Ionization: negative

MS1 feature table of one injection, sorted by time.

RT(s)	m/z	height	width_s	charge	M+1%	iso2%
801	126.896	9.0e0	8	-	-	-
802	239.865	9.2e0	10	-	-	-
802	401.794	9.1e0	7	-	-	-
802	325.164	7.2e0	12	-	-	-
802	165.892	5.1e0	10	-	-	-
803	342.844	2.9e1	43	-	-	-
803	190.883	1.4e1	5	-	-	-
803	187.881	9.4e0	6	-	-	-
803	102.962	9.4e0	4	-	-	-
803	314.747	8.1e0	7	-	-	-
804	198.887	1.9e1	26	-	-	-
804	137.002	1.5e1	8	-	-	-
805	418.775	1.0e1	7	-	-	-
805	199.844	1.0e1	14	-	-	-
805	494.714	8.1e0	15	-	-	-
806	101.929	1.4e1	9	-	-	-
806	220.821	1.0e1	16	-	-	-
806	104.927	8.4e0	14	-	-	-
806	570.705	7.1e0	10	-	-	-
807	322.743	1.6e1	12	-	-	-
807	180.857	1.0e1	10	-	-	-
807	637.122	7.1e0	10	-	-	-
808	176.851	2.2e1	9	-	-	-
808	144.919	2.0e1	28	-	-	-
808	538.691	8.9e0	5	-	-	-
809	340.848	2.8e1	23	-	-	-
809	144.890	2.4e1	8	-	-	-
809	134.891	1.4e1	11	-	-	-
810	146.896	2.1e1	7	-	-	-
810	344.841	1.9e1	8	-	-	-
810	296.866	6.1e0	5	-	-	-
812	198.893	2.0e1	11	-	-	-
812	234.868	1.0e1	6	-	-	-
812	166.882	1.0e1	6	-	-	-
812	126.907	6.1e0	7	-	-	-
813	142.882	1.4e1	11	-	-	-
813	484.706	1.1e1	6	-	-	-
813	254.836	9.1e0	6	-	-	-
814	143.891	1.4e1	14	-	-	-
814	148.896	1.3e1	5	-	-	-
814	145.893	1.2e1	12	-	-	-
815	201.887	2.7e1	43	-	-	-
815	429.793	2.3e1	12	-	-	-
815	180.935	1.6e1	9	-	-	-
816	174.894	1.5e1	11	-	-	-
816	316.855	1.0e1	8	-	-	-
816	241.857	8.1e0	9	-	-	-
817	226.821	4.1e0	6	-	-	-
818	118.924	2.2e1	19	-	-	-
819	136.890	1.5e1	8	-	-	-
820	112.980	1.9e1	22	-	-	-
820	113.922	1.1e1	14	-	-	-
821	401.796	5.1e0	7	-	-	-
822	418.776	1.8e1	9	-	-	-
823	340.850	2.7e1	10	-	-	-
823	140.896	1.7e1	13	-	-	-
823	104.926	1.1e1	6	-	-	-
823	332.813	7.1e0	14	-	-	-
824	144.886	2.5e1	9	-	-	-
824	344.836	2.1e1	7	-	-	-
825	146.917	1.9e1	6	-	-	-
825	260.805	1.7e1	12	-	-	-
825	429.786	1.4e1	10	-	-	-
825	101.929	1.1e1	5	-	-	-
825	188.884	9.6e0	8	-	-	-
825	167.873	4.1e0	13	-	-	-
826	187.879	1.1e1	8	-	-	-
826	163.890	1.0e1	6	-	-	-
827	204.884	1.5e1	18	-	-	-
827	167.971	8.1e0	10	-	-	-
827	593.140	7.1e0	19	-	-	-
828	242.851	1.8e1	11	-	-	-
829	146.895	1.9e1	8	-	-	-
829	244.854	1.7e1	12	-	-	-
829	259.820	1.3e1	6	-	-	-
829	568.671	1.1e1	7	-	-	-
829	324.774	5.1e0	12	-	-	-
832	143.892	1.6e1	21	-	-	-
833	101.963	1.7e1	21	-	-	-
834	785.536	6.1e0	6	-	-	-
835	136.885	1.2e1	14	-	-	-
835	160.929	1.1e1	16	-	-	-
835	124.965	6.4e0	13	-	-	-
836	127.924	1.2e1	26	-	-	-
836	366.778	8.1e0	6	-	-	-
837	180.931	1.1e1	9	-	-	-
837	192.928	9.1e0	10	-	-	-
838	129.924	8.6e0	8	-	-	-
840	260.808	1.6e1	12	-	-	-
841	254.836	8.1e0	11	-	-	-
841	158.932	7.1e0	12	-	-	-
842	178.839	1.2e1	13	-	-	-
842	184.882	1.2e1	9	-	-	-
843	485.268	2.5e1	21	-	-	-
844	101.931	1.6e1	36	-	-	-
844	244.856	1.2e1	6	-	-	-
844	186.931	6.1e0	6	-	-	-
845	176.889	1.3e1	10	-	-	-
845	180.935	1.3e1	7	-	-	-
845	322.747	1.3e1	19	-	-	-
